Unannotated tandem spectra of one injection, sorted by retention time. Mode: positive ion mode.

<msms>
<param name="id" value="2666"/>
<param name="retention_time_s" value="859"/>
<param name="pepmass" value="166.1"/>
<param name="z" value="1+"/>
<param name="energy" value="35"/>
<Mz>120.2 149.1</Mz>
<abundance>1.00 0.04</abundance>
</msms>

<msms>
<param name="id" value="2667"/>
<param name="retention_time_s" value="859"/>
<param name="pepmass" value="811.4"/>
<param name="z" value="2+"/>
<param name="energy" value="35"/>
<Mz>666.1 679.8 680.5 722.8 736.9 788.5 793.6 1164.5 1165.4 1222.5</Mz>
<abundance>0.08 0.12 0.37 0.11 1.00 0.19 0.08 0.08 0.15 0.07</abundance>
</msms>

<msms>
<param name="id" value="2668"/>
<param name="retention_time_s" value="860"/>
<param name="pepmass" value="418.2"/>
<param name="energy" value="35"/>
<Mz>148.2 238.2 250.2 268.0 286.1 382.1 400.1</Mz>
<abundance>0.07 1.00 0.02 0.04 0.11 0.03 0.12</abundance>
</msms>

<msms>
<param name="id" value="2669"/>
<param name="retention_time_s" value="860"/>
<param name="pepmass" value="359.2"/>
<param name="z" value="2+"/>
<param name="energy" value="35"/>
<Mz>165.2 246.8 336.2 350.6 492.2 536.1 537.1</Mz>
<abundance>0.12 0.02 1.00 0.06 0.07 0.28 0.03</abundance>
</msms>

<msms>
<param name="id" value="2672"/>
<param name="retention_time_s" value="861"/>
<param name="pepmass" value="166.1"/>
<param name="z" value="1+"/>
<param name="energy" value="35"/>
<Mz>120.2 149.2</Mz>
<abundance>1.00 0.05</abundance>
</msms>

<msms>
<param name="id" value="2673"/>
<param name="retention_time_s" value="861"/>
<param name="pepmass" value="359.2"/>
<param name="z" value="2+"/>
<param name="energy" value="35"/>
<Mz>147.3 165.1 246.6 336.2 350.6 492.3 536.1 537.3</Mz>
<abundance>0.02 0.13 0.03 1.00 0.06 0.07 0.25 0.03</abundance>
</msms>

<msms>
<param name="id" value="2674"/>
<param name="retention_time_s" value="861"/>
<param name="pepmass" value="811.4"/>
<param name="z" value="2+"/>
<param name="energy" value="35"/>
<Mz>666.4 680.2 680.9 722.9 728.0 736.7 737.4 788.4 1164.4 1165.5</Mz>
<abundance>0.10 0.53 0.20 0.17 0.09 1.00 0.30 0.23 0.09 0.16</abundance>
</msms>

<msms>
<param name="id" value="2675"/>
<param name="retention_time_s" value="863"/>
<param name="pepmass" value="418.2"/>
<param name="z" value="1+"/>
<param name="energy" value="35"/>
<Mz>148.2 238.1 253.1 256.1 268.1 286.1 328.2 364.1 400.1 408.5</Mz>
<abundance>0.06 1.00 0.08 0.04 0.04 0.10 0.04 0.03 0.14 0.04</abundance>
</msms>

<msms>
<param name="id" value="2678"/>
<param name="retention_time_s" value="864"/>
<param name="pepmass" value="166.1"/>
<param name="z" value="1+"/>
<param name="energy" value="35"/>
<Mz>120.2 149.1</Mz>
<abundance>1.00 0.04</abundance>
</msms>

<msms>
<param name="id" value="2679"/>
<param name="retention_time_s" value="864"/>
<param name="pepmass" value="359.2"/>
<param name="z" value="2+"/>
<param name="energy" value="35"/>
<Mz>147.2 165.2 246.6 336.2 350.5 492.3 536.1 537.2</Mz>
<abundance>0.02 0.13 0.03 1.00 0.05 0.06 0.27 0.03</abundance>
</msms>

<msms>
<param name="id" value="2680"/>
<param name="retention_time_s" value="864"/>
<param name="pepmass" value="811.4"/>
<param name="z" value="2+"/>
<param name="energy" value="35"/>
<Mz>666.3 680.3 722.8 736.3 737.0 788.5 793.6 1066.5 1164.5 1165.5</Mz>
<abundance>0.14 0.73 0.17 0.16 1.00 0.20 0.14 0.07 0.08 0.17</abundance>
</msms>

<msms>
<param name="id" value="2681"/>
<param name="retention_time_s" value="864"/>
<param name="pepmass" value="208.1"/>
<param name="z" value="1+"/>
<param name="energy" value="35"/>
<Mz>138.1 146.2 149.2 151.1 152.2 166.2 167.2 180.2 184.9 190.2</Mz>
<abundance>0.58 0.43 0.31 0.55 0.55 0.45 0.44 0.42 0.37 1.00</abundance>
</msms>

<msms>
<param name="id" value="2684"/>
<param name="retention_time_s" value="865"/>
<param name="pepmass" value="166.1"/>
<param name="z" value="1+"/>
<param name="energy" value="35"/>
<Mz>120.2 149.2</Mz>
<abundance>1.00 0.04</abundance>
</msms>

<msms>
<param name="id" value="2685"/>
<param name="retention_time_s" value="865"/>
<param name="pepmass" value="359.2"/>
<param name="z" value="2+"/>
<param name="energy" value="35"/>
<Mz>165.1 246.7 336.3 350.6 492.1 536.1 537.2</Mz>
<abundance>0.15 0.02 1.00 0.07 0.07 0.25 0.03</abundance>
</msms>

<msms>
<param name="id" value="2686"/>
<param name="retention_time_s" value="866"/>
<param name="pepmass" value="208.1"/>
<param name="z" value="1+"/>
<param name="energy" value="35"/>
<Mz>134.3 138.2 146.3 149.2 151.2 152.2 162.2 167.2 180.3 190.1</Mz>
<abundance>0.29 0.77 0.23 0.24 0.31 0.78 0.60 0.46 0.46 1.00</abundance>
</msms>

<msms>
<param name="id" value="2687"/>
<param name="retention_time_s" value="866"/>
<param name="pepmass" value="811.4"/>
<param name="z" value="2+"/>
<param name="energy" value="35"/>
<Mz>666.2 680.2 681.0 722.7 736.7 737.5 788.6 1164.5 1165.5 1222.5</Mz>
<abundance>0.16 0.48 0.14 0.12 1.00 0.27 0.17 0.08 0.15 0.07</abundance>
</msms>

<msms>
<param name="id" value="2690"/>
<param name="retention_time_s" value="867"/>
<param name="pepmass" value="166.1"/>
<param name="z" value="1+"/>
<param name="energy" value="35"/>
<Mz>120.2 149.1</Mz>
<abundance>1.00 0.04</abundance>
</msms>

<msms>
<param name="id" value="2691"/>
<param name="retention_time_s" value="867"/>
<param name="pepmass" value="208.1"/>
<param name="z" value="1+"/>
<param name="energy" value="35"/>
<Mz>134.3 138.2 146.1 151.1 152.2 162.2 167.2 180.3 190.1 199.1</Mz>
<abundance>0.29 0.42 0.21 0.34 0.53 0.52 0.29 0.19 1.00 0.20</abundance>
</msms>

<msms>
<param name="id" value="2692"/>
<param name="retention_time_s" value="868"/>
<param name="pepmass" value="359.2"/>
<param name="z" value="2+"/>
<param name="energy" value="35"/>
<Mz>147.2 165.2 246.7 336.3 344.0 350.6 492.2 536.1 537.2</Mz>
<abundance>0.02 0.14 0.02 1.00 0.03 0.05 0.06 0.27 0.03</abundance>
</msms>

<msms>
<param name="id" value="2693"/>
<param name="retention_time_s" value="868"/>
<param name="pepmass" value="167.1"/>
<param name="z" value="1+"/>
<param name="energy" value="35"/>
<Mz>120.2 121.2 150.1</Mz>
<abundance>0.16 1.00 0.05</abundance>
</msms>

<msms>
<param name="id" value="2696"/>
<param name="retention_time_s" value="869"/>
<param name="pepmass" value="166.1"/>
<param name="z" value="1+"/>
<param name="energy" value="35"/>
<Mz>120.2 149.0</Mz>
<abundance>1.00 0.05</abundance>
</msms>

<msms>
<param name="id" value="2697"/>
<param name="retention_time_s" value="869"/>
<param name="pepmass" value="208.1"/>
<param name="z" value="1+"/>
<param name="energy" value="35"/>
<Mz>133.3 134.3 138.2 146.2 151.1 152.2 162.0 166.2 180.2 190.2</Mz>
<abundance>0.39 0.49 0.29 0.33 0.52 1.00 0.65 0.26 0.47 0.98</abundance>
</msms>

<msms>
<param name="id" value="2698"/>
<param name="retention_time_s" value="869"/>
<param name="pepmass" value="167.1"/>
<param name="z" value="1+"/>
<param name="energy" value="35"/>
<Mz>120.4 121.2 150.2</Mz>
<abundance>0.24 1.00 0.05</abundance>
</msms>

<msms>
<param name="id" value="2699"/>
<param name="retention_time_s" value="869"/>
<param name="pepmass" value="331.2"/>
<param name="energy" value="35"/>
<Mz>120.3 166.2 169.2 313.1</Mz>
<abundance>0.09 1.00 0.02 0.03</abundance>
</msms>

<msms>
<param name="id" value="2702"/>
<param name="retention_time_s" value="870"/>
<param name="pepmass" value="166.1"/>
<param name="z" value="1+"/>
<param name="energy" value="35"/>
<Mz>120.2 149.0</Mz>
<abundance>1.00 0.04</abundance>
</msms>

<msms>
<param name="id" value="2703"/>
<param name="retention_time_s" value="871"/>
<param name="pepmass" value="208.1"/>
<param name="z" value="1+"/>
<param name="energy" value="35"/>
<Mz>134.3 138.2 146.3 151.1 152.3 162.0 166.2 167.1 180.2 190.1</Mz>
<abundance>0.25 0.31 0.27 0.48 0.72 0.35 0.31 0.27 0.28 1.00</abundance>
</msms>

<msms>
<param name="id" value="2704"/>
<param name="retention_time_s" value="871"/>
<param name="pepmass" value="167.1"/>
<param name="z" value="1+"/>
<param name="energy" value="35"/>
<Mz>120.3 121.2 150.1</Mz>
<abundance>0.21 1.00 0.06</abundance>
</msms>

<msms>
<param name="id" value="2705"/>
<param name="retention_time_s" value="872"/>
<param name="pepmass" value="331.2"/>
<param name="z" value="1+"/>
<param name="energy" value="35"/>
<Mz>120.3 166.2 169.2 252.9 287.1 303.3 313.1 316.2 322.8</Mz>
<abundance>0.11 1.00 0.04 0.02 0.03 0.02 0.09 0.04 0.02</abundance>
</msms>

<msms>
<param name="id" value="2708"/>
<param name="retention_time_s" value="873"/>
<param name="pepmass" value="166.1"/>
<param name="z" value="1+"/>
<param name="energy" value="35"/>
<Mz>120.2 149.2</Mz>
<abundance>1.00 0.05</abundance>
</msms>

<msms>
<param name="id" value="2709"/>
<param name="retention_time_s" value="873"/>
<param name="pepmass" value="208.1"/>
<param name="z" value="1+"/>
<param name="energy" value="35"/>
<Mz>133.2 134.1 138.2 151.3 152.3 162.2 166.2 167.1 180.1 190.1</Mz>
<abundance>0.31 0.25 0.33 0.51 0.72 0.30 0.22 0.30 0.37 1.00</abundance>
</msms>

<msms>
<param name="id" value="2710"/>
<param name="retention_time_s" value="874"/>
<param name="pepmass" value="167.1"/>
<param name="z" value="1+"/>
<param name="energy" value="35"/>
<Mz>120.3 121.2 150.2</Mz>
<abundance>0.22 1.00 0.05</abundance>
</msms>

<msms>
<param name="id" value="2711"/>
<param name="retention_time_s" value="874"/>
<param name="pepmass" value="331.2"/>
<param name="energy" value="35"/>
<Mz>120.2 166.1 169.3 255.2 273.7 302.9 313.2 314.1 316.2 321.8</Mz>
<abundance>0.10 1.00 0.03 0.02 0.02 0.05 0.07 0.02 0.04 0.03</abundance>
</msms>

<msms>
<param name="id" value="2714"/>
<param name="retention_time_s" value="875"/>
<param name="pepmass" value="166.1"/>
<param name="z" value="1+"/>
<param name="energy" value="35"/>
<Mz>120.2 149.1</Mz>
<abundance>1.00 0.04</abundance>
</msms>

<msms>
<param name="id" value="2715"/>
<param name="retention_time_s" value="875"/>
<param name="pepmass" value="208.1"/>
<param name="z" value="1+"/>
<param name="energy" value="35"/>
<Mz>134.2 138.3 146.3 151.0 152.2 167.1 180.0 184.8 190.2 199.0</Mz>
<abundance>0.40 0.32 0.37 0.45 0.89 0.27 0.32 0.31 1.00 0.30</abundance>
</msms>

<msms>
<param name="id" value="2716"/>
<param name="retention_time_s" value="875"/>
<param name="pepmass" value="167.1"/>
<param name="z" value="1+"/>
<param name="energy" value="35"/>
<Mz>120.3 121.2 150.1</Mz>
<abundance>0.23 1.00 0.05</abundance>
</msms>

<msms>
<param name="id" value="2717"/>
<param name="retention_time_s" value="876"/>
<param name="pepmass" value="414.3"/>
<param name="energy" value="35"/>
<Mz>120.2 166.1 173.1 249.1 345.9 396.2</Mz>
<abundance>0.04 0.31 0.09 1.00 0.17 0.03</abundance>
</msms>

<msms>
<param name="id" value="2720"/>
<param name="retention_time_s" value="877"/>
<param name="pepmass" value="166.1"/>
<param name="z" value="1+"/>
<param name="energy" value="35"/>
<Mz>120.2 149.2</Mz>
<abundance>1.00 0.05</abundance>
</msms>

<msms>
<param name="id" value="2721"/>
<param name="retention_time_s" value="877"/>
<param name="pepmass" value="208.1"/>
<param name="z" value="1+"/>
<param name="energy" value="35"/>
<Mz>134.3 138.2 149.1 151.2 152.1 162.3 167.0 184.9 187.0 190.1</Mz>
<abundance>0.29 0.57 0.30 0.44 0.72 0.34 0.42 0.31 0.35 1.00</abundance>
</msms>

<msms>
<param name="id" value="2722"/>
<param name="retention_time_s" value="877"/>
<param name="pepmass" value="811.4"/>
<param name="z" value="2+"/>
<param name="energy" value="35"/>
<Mz>666.3 680.2 681.0 722.9 736.7 737.5 788.5 793.9 1165.5 1222.5</Mz>
<abundance>0.16 0.58 0.17 0.16 1.00 0.30 0.21 0.08 0.19 0.10</abundance>
</msms>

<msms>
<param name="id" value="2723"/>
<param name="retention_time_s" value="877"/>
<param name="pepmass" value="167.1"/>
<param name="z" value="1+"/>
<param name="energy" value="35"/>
<Mz>120.3 121.2 150.1</Mz>
<abundance>0.28 1.00 0.05</abundance>
</msms>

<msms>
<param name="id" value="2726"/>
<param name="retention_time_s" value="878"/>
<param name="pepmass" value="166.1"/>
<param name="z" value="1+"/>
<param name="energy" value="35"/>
<Mz>120.2 149.2</Mz>
<abundance>1.00 0.05</abundance>
</msms>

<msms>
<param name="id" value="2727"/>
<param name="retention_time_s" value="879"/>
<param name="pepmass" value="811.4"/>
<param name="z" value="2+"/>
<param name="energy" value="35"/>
<Mz>666.2 680.2 681.0 722.7 736.8 737.4 788.3 789.0 793.5 1165.5</Mz>
<abundance>0.14 0.50 0.12 0.16 1.00 0.27 0.15 0.10 0.14 0.18</abundance>
</msms>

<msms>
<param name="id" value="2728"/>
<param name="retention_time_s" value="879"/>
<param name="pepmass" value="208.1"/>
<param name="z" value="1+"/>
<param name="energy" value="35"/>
<Mz>134.2 138.2 149.2 151.2 152.1 166.2 167.1 180.2 187.3 190.2</Mz>
<abundance>0.27 0.61 0.20 0.35 0.63 0.19 0.94 0.25 0.27 1.00</abundance>
</msms>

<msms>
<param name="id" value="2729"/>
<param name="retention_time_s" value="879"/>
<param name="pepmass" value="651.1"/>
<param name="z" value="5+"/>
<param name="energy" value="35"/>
<Mz>279.9 630.3 633.8 635.1 637.0 638.9 642.3 762.7 898.7 899.3</Mz>
<abundance>0.33 0.28 0.48 0.49 0.70 0.69 0.32 0.27 0.47 1.00</abundance>
</msms>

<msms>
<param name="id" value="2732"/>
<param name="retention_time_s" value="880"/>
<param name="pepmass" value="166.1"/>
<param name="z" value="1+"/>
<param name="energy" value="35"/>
<Mz>120.2 149.1</Mz>
<abundance>1.00 0.04</abundance>
</msms>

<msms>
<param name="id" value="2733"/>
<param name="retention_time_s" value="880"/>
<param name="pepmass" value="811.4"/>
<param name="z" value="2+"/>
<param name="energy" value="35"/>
<Mz>666.2 680.2 681.0 723.0 736.8 737.5 788.5 793.6 1164.6 1165.5</Mz>
<abundance>0.17 0.60 0.13 0.11 1.00 0.33 0.22 0.12 0.10 0.17</abundance>
</msms>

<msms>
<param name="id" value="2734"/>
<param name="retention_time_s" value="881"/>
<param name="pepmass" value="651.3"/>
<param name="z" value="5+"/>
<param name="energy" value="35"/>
<Mz>279.8 630.0 633.7 635.6 637.1 638.8 796.4 898.9 899.8 956.3</Mz>
<abundance>0.28 0.30 0.63 0.23 0.84 0.40 0.27 1.00 0.47 0.19</abundance>
</msms>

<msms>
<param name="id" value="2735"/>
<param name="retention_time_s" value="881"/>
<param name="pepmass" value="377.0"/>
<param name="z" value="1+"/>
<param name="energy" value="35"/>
<Mz>308.0 309.0</Mz>
<abundance>0.31 1.00</abundance>
</msms>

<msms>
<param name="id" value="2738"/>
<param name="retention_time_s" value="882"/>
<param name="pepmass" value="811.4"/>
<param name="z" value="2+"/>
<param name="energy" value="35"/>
<Mz>666.4 680.3 681.0 723.0 736.7 737.4 788.5 1066.5 1165.5 1222.6</Mz>
<abundance>0.21 0.61 0.15 0.19 1.00 0.35 0.27 0.10 0.21 0.10</abundance>
</msms>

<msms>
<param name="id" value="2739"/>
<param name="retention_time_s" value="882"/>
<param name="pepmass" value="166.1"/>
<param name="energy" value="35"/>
<Mz>120.2 149.2</Mz>
<abundance>1.00 0.05</abundance>
</msms>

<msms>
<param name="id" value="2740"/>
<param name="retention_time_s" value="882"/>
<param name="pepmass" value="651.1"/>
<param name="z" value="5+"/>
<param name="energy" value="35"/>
<Mz>631.0 633.7 635.6 637.3 639.1 640.4 783.8 792.0 898.8 899.5</Mz>
<abundance>0.25 0.37 0.32 0.63 0.75 0.23 0.25 0.24 1.00 0.78</abundance>
</msms>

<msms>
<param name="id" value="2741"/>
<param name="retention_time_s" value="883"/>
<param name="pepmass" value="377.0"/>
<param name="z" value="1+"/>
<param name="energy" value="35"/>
<Mz>308.0 309.0</Mz>
<abundance>0.30 1.00</abundance>
</msms>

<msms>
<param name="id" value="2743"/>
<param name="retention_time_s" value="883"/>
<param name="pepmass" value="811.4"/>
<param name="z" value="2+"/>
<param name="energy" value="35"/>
<Mz>666.2 680.2 681.0 723.0 736.8 737.5 788.5 793.6 1165.5 1222.6</Mz>
<abundance>0.17 0.63 0.16 0.18 1.00 0.37 0.21 0.12 0.16 0.11</abundance>
</msms>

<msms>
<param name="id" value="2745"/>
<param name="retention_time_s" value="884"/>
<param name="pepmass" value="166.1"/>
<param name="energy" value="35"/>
<Mz>120.2 149.1</Mz>
<abundance>1.00 0.05</abundance>
</msms>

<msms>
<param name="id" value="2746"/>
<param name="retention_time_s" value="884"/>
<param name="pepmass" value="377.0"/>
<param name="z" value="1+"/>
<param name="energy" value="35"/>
<Mz>308.0 309.0</Mz>
<abundance>0.31 1.00</abundance>
</msms>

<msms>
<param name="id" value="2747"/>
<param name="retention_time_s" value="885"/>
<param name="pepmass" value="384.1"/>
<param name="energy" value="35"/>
<Mz>252.1</Mz>
<abundance>1.00</abundance>
</msms>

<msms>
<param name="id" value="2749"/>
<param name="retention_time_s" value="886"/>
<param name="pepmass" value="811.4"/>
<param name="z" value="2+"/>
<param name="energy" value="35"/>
<Mz>666.2 680.2 680.9 722.9 736.8 737.5 788.6 1164.6 1165.5 1222.6</Mz>
<abundance>0.13 0.49 0.14 0.18 1.00 0.32 0.21 0.11 0.18 0.08</abundance>
</msms>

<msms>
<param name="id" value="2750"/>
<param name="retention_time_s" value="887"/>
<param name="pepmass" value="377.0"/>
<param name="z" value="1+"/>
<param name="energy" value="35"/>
<Mz>308.1 309.0</Mz>
<abundance>0.39 1.00</abundance>
</msms>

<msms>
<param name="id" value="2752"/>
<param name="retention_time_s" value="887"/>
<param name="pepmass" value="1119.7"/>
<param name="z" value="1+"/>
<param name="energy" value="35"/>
<Mz>879.1 938.8 1101.2</Mz>
<abundance>0.89 1.00 0.56</abundance>
</msms>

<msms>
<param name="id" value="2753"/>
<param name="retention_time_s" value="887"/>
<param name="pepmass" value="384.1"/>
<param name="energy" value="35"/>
<Mz>252.1 367.1</Mz>
<abundance>1.00 0.07</abundance>
</msms>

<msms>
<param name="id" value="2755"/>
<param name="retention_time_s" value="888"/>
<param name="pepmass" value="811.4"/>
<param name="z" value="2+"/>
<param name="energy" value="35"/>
<Mz>666.4 679.9 680.5 722.8 728.2 736.8 737.4 788.3 793.6 1165.5</Mz>
<abundance>0.14 0.16 0.46 0.12 0.09 1.00 0.27 0.12 0.10 0.18</abundance>
</msms>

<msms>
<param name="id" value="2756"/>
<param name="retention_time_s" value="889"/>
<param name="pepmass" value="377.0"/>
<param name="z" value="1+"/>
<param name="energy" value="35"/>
<Mz>308.1 309.0</Mz>
<abundance>0.40 1.00</abundance>
</msms>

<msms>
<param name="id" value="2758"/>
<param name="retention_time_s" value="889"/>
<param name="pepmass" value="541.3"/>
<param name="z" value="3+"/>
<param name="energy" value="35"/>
<Mz>482.0 491.3 497.8 509.7 525.6 582.9 626.2 680.1 736.5 737.5</Mz>
<abundance>0.03 0.13 0.06 0.11 0.04 0.02 0.02 0.04 1.00 0.04</abundance>
</msms>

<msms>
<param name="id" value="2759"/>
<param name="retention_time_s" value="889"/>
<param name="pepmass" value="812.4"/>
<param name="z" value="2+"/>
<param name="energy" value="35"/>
<Mz>667.2 680.5 681.4 723.8 737.0 737.8 738.5 789.3 795.0 1167.6</Mz>
<abundance>0.17 0.45 0.50 0.17 0.65 1.00 0.17 0.30 0.15 0.16</abundance>
</msms>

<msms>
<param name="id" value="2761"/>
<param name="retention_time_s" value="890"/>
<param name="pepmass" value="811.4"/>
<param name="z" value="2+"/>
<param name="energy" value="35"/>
<Mz>666.4 680.4 722.8 736.7 737.5 788.5 1066.5 1164.5 1165.5 1222.6</Mz>
<abundance>0.18 0.70 0.12 1.00 0.27 0.26 0.08 0.10 0.15 0.07</abundance>
</msms>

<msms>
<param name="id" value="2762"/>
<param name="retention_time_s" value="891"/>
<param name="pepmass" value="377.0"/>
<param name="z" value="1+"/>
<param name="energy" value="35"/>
<Mz>308.0 309.0</Mz>
<abundance>0.31 1.00</abundance>
</msms>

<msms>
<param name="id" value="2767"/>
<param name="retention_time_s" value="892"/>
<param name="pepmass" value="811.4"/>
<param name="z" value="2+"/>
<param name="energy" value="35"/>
<Mz>666.2 680.2 680.9 722.8 736.8 737.5 788.3 793.7 1165.5 1222.6</Mz>
<abundance>0.15 0.47 0.16 0.11 1.00 0.28 0.15 0.13 0.16 0.11</abundance>
</msms>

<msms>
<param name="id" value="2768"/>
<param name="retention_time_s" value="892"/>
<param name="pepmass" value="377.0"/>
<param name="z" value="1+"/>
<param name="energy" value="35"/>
<Mz>308.0 309.0</Mz>
<abundance>0.30 1.00</abundance>
</msms>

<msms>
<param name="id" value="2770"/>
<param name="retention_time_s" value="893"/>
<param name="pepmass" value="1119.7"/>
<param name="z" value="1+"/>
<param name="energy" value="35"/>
<Mz>446.9 547.0 764.3 1101.1</Mz>
<abundance>0.57 0.41 0.89 1.00</abundance>
</msms>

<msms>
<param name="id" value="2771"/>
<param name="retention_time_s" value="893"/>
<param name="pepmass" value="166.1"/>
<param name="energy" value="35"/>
<Mz>120.2 149.1</Mz>
<abundance>1.00 0.05</abundance>
</msms>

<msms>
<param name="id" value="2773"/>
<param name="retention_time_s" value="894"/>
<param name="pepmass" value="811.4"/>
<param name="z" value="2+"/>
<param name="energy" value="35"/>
<Mz>666.2 679.8 680.5 723.2 736.7 737.4 788.5 793.6 1165.6 1222.6</Mz>
<abundance>0.17 0.09 0.67 0.17 1.00 0.39 0.24 0.10 0.17 0.11</abundance>
</msms>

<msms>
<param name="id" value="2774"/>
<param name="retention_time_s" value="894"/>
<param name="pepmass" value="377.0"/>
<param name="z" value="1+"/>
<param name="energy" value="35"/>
<Mz>308.0 309.0</Mz>
<abundance>0.30 1.00</abundance>
</msms>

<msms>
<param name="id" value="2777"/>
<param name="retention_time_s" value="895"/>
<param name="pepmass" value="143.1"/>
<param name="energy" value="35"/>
<Mz>97.2 102.2 115.3 122.5 125.1 131.5 133.9</Mz>
<abundance>0.04 0.05 0.03 0.10 1.00 0.03 0.02</abundance>
</msms>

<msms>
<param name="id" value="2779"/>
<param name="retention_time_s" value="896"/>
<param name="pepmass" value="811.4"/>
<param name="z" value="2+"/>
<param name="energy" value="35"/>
<Mz>666.5 680.2 681.0 722.8 736.7 737.5 788.5 793.7 1164.7 1165.5</Mz>
<abundance>0.18 0.66 0.16 0.14 1.00 0.37 0.27 0.10 0.14 0.21</abundance>
</msms>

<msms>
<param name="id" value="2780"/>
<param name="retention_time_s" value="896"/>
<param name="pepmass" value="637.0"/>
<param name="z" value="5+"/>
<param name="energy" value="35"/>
<Mz>279.8 616.7 621.4 622.4 624.8 626.3 628.2 869.2 875.3 876.1</Mz>
<abundance>0.28 0.24 0.24 0.21 0.43 0.27 0.29 0.20 1.00 0.27</abundance>
</msms>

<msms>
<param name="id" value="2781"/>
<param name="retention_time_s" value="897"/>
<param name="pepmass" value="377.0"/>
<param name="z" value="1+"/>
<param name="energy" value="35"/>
<Mz>308.0 309.0</Mz>
<abundance>0.31 1.00</abundance>
</msms>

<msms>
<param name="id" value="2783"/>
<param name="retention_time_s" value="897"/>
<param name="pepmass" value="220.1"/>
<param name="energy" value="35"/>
<Mz>72.3 90.2 116.2 174.3 184.1 202.1</Mz>
<abundance>0.02 0.39 0.03 0.05 0.27 1.00</abundance>
</msms>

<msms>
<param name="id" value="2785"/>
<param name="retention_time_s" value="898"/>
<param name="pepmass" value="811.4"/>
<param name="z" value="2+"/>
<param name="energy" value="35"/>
<Mz>666.2 679.8 680.4 722.7 728.1 737.0 788.4 793.5 1164.6 1165.5</Mz>
<abundance>0.11 0.10 0.47 0.09 0.09 1.00 0.19 0.10 0.07 0.15</abundance>
</msms>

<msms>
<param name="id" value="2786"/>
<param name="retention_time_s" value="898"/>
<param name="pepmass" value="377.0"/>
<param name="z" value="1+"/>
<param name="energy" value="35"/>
<Mz>308.0 309.0</Mz>
<abundance>0.34 1.00</abundance>
</msms>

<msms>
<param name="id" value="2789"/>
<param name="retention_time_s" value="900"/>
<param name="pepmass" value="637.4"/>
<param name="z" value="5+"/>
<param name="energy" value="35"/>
<Mz>617.3 622.0 623.1 624.4 625.0 628.2 770.7 869.4 875.3 876.2</Mz>
<abundance>0.18 0.24 0.15 0.27 0.33 0.34 0.19 0.27 1.00 0.37</abundance>
</msms>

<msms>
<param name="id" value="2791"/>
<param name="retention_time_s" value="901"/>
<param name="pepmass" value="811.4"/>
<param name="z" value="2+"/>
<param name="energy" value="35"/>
<Mz>666.4 680.4 722.8 727.9 736.8 737.5 788.5 793.5 1164.5 1165.5</Mz>
<abundance>0.15 0.55 0.13 0.07 1.00 0.33 0.17 0.09 0.07 0.18</abundance>
</msms>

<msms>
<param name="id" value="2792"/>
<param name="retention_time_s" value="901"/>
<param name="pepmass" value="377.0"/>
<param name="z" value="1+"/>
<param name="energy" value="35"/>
<Mz>308.0 309.0</Mz>
<abundance>0.34 1.00</abundance>
</msms>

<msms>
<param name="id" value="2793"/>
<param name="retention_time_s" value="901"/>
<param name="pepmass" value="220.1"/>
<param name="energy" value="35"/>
<Mz>90.3 116.2 174.2 184.1 202.1</Mz>
<abundance>0.36 0.04 0.06 0.27 1.00</abundance>
</msms>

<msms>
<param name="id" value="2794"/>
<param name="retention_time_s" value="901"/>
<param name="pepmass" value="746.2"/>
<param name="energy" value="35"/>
<Mz>261.1 287.0 311.0 322.1 388.9 450.9 680.2 702.1 710.2 728.0</Mz>
<abundance>1.00 0.09 0.08 0.09 0.09 0.19 0.09 0.08 0.12 0.12</abundance>
</msms>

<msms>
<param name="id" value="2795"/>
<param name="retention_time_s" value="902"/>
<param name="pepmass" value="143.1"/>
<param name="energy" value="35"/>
<Mz>97.3 102.1 108.8 115.2 122.1 122.8 125.1 131.1 131.8 133.8</Mz>
<abundance>0.04 0.07 0.02 0.03 0.09 0.08 1.00 0.03 0.03 0.06</abundance>
</msms>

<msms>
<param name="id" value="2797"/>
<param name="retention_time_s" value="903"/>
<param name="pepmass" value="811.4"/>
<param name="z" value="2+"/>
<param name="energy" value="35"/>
<Mz>666.2 680.2 680.9 723.0 736.9 788.3 1066.4 1164.7 1165.5 1222.6</Mz>
<abundance>0.12 0.40 0.15 0.14 1.00 0.12 0.07 0.08 0.13 0.07</abundance>
</msms>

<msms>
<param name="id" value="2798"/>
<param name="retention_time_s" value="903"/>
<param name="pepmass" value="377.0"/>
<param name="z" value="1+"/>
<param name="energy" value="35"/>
<Mz>307.9 309.0</Mz>
<abundance>0.30 1.00</abundance>
</msms>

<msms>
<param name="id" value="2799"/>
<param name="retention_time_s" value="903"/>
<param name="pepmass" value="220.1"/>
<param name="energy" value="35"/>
<Mz>90.2 116.2 174.3 184.2 202.2</Mz>
<abundance>0.40 0.05 0.04 0.26 1.00</abundance>
</msms>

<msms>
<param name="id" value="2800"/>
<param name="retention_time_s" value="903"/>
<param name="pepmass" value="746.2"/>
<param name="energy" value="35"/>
<Mz>261.1 322.2 370.5 389.0 406.6 414.8 450.8 680.1 713.0 729.3</Mz>
<abundance>1.00 0.08 0.08 0.14 0.14 0.11 0.20 0.11 0.08 0.09</abundance>
</msms>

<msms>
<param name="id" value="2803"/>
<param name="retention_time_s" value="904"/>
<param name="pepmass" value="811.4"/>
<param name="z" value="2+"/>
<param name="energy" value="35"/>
<Mz>666.1 680.3 722.4 723.1 736.7 737.4 788.2 1066.4 1164.5 1165.5</Mz>
<abundance>0.12 0.66 0.06 0.10 1.00 0.26 0.19 0.07 0.09 0.17</abundance>
</msms>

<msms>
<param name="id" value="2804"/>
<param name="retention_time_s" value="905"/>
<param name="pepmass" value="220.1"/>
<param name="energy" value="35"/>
<Mz>90.2 116.2 174.2 184.2 202.1</Mz>
<abundance>0.36 0.04 0.06 0.28 1.00</abundance>
</msms>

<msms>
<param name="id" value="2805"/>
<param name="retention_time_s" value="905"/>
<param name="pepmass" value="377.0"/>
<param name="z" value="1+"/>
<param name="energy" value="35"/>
<Mz>308.0 309.1</Mz>
<abundance>0.34 1.00</abundance>
</msms>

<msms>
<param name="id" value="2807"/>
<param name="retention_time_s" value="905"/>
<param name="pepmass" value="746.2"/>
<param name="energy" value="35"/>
<Mz>261.1 287.0 311.1 389.0 406.8 476.3 521.4 680.7 713.2 728.1</Mz>
<abundance>1.00 0.08 0.07 0.11 0.12 0.08 0.05 0.08 0.12 0.10</abundance>
</msms>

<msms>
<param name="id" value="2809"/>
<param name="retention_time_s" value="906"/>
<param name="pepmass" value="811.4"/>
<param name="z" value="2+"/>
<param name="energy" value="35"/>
<Mz>666.5 679.9 680.5 722.8 736.9 788.5 793.5 1164.5 1165.5 1222.5</Mz>
<abundance>0.13 0.11 0.46 0.11 1.00 0.20 0.07 0.08 0.17 0.09</abundance>
</msms>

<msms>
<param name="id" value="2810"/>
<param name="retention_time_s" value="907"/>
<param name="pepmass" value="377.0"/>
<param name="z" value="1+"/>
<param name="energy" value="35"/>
<Mz>308.1 309.0</Mz>
<abundance>0.38 1.00</abundance>
</msms>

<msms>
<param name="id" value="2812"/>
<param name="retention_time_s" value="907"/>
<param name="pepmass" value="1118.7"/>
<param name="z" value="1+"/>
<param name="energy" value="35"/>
<Mz>713.3 982.4</Mz>
<abundance>0.72 1.00</abundance>
</msms>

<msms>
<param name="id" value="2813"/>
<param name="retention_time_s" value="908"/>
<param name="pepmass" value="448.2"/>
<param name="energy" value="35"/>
<Mz>136.3 185.1 245.1 316.1 317.1 358.1 377.2 389.6 403.6 439.2</Mz>
<abundance>0.12 0.13 0.17 1.00 0.38 0.32 0.31 0.35 0.96 0.17</abundance>
</msms>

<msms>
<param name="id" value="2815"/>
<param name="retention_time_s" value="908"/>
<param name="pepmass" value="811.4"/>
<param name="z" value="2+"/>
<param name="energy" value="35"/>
<Mz>666.2 680.2 680.9 722.8 736.8 737.4 788.3 793.5 1164.5 1165.5</Mz>
<abundance>0.14 0.44 0.17 0.17 1.00 0.30 0.18 0.12 0.09 0.18</abundance>
</msms>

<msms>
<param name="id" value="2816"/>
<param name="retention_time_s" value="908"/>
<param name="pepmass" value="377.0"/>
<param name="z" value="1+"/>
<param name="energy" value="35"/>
<Mz>308.0 309.0</Mz>
<abundance>0.33 1.00</abundance>
</msms>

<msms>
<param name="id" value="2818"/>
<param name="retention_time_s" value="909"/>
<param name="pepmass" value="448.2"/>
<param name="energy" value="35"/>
<Mz>136.1 245.2 253.2 316.2 317.2 358.3 377.3 389.7 403.6 439.2</Mz>
<abundance>0.09 0.10 0.09 0.49 0.20 0.15 0.25 0.38 1.00 0.24</abundance>
</msms>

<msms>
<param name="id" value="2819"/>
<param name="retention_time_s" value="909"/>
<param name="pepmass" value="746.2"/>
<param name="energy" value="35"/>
<Mz>261.0 371.0 450.9 467.2 476.4 575.2 680.1 686.0 707.6 734.9</Mz>
<abundance>1.00 0.23 0.21 0.14 0.17 0.16 0.37 0.19 0.19 0.17</abundance>
</msms>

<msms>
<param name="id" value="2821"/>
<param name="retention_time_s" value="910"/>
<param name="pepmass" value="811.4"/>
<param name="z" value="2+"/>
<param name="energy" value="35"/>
<Mz>666.5 680.2 680.9 723.1 736.7 737.4 788.4 794.0 1164.5 1165.5</Mz>
<abundance>0.18 0.51 0.11 0.15 1.00 0.23 0.21 0.09 0.09 0.18</abundance>
</msms>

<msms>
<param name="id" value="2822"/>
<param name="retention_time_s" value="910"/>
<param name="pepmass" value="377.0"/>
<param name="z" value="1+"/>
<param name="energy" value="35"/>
<Mz>308.0 309.1</Mz>
<abundance>0.42 1.00</abundance>
</msms>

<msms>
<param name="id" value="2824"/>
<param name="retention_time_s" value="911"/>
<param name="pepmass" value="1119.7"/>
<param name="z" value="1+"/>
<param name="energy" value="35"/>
<Mz>676.7</Mz>
<abundance>1.00</abundance>
</msms>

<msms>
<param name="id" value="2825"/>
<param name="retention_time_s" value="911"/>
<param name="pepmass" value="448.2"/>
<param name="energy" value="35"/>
<Mz>136.2 253.2 316.1 317.1 358.3 389.7 394.8 403.6 432.3 439.1</Mz>
<abundance>0.10 0.08 0.14 0.05 0.06 0.41 0.04 1.00 0.07 0.26</abundance>
</msms>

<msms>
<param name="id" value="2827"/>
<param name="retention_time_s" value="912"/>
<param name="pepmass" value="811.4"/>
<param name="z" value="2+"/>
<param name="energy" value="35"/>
<Mz>666.2 680.2 681.0 722.8 736.7 737.4 788.3 793.9 1164.6 1165.5</Mz>
<abundance>0.14 0.52 0.17 0.14 1.00 0.37 0.15 0.10 0.12 0.16</abundance>
</msms>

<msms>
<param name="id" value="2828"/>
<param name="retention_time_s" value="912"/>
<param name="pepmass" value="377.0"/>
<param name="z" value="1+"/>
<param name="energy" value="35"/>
<Mz>308.0 309.1</Mz>
<abundance>0.34 1.00</abundance>
</msms>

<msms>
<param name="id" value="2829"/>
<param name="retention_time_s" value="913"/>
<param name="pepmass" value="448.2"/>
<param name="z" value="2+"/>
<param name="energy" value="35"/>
<Mz>136.2 253.2 380.9 389.7 403.6 432.2 439.3 586.3 643.3 806.2</Mz>
<abundance>0.08 0.07 0.05 0.37 1.00 0.06 0.25 0.07 0.61 0.67</abundance>
</msms>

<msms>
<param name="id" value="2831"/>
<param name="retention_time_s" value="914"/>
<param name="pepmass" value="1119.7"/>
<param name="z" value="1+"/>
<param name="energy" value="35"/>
<Mz>649.5</Mz>
<abundance>1.00</abundance>
</msms>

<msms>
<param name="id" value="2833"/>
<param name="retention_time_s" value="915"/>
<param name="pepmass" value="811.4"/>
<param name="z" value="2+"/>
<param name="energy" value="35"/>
<Mz>666.2 679.8 680.5 722.8 736.7 737.4 788.6 793.6 1164.5 1165.5</Mz>
<abundance>0.12 0.11 0.52 0.13 1.00 0.35 0.24 0.12 0.10 0.18</abundance>
</msms>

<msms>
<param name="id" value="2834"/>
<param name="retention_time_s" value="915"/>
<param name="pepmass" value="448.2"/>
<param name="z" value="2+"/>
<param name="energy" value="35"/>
<Mz>136.2 253.1 389.6 403.6 404.2 432.2 439.2 586.3 643.2 806.3</Mz>
<abundance>0.10 0.07 0.36 1.00 0.05 0.04 0.21 0.06 0.54 0.67</abundance>
</msms>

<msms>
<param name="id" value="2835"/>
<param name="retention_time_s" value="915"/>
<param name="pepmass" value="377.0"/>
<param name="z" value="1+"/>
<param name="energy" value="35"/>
<Mz>308.1 309.0</Mz>
<abundance>0.38 1.00</abundance>
</msms>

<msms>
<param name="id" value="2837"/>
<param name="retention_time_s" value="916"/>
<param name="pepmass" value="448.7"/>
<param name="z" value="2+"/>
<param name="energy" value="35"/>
<Mz>136.2 253.2 381.0 389.9 403.7 439.4 643.2 644.2 806.2 807.3</Mz>
<abundance>0.08 0.07 0.04 0.38 1.00 0.21 0.43 0.14 0.56 0.21</abundance>
</msms>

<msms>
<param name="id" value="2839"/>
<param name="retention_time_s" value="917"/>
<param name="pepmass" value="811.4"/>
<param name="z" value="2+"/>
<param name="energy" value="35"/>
<Mz>666.2 680.4 722.7 736.9 788.3 793.7 1066.5 1164.5 1165.5 1222.6</Mz>
<abundance>0.09 0.49 0.12 1.00 0.18 0.07 0.06 0.07 0.16 0.07</abundance>
</msms>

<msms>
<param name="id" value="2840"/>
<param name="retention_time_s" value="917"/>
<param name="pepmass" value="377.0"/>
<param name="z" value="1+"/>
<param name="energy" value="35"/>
<Mz>308.0 309.0</Mz>
<abundance>0.32 1.00</abundance>
</msms>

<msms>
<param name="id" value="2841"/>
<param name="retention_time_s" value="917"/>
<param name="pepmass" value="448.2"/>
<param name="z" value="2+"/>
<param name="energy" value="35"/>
<Mz>136.2 253.0 389.5 394.7 403.6 432.2 439.2 586.2 643.3 806.2</Mz>
<abundance>0.12 0.08 0.39 0.04 1.00 0.04 0.27 0.04 0.62 0.66</abundance>
</msms>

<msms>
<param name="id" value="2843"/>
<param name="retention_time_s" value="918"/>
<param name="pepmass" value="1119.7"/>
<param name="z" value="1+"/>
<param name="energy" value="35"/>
<Mz>791.5 913.8</Mz>
<abundance>0.11 1.00</abundance>
</msms>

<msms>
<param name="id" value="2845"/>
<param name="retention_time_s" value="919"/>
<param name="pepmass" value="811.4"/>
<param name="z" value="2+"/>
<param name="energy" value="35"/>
<Mz>666.2 680.2 680.8 722.9 736.9 788.4 793.6 1066.4 1164.5 1165.5</Mz>
<abundance>0.10 0.42 0.14 0.16 1.00 0.17 0.08 0.07 0.07 0.14</abundance>
</msms>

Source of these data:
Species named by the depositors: Spinacia oleracea
Mass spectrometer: LTQ-FT (Thermo Fisher Scientific)
Run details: organism: Spinacia oleracea; cultivar: Kanaji; tissue: leaf
Title: Comparison of leaf metabolites among spinach varieties
Repository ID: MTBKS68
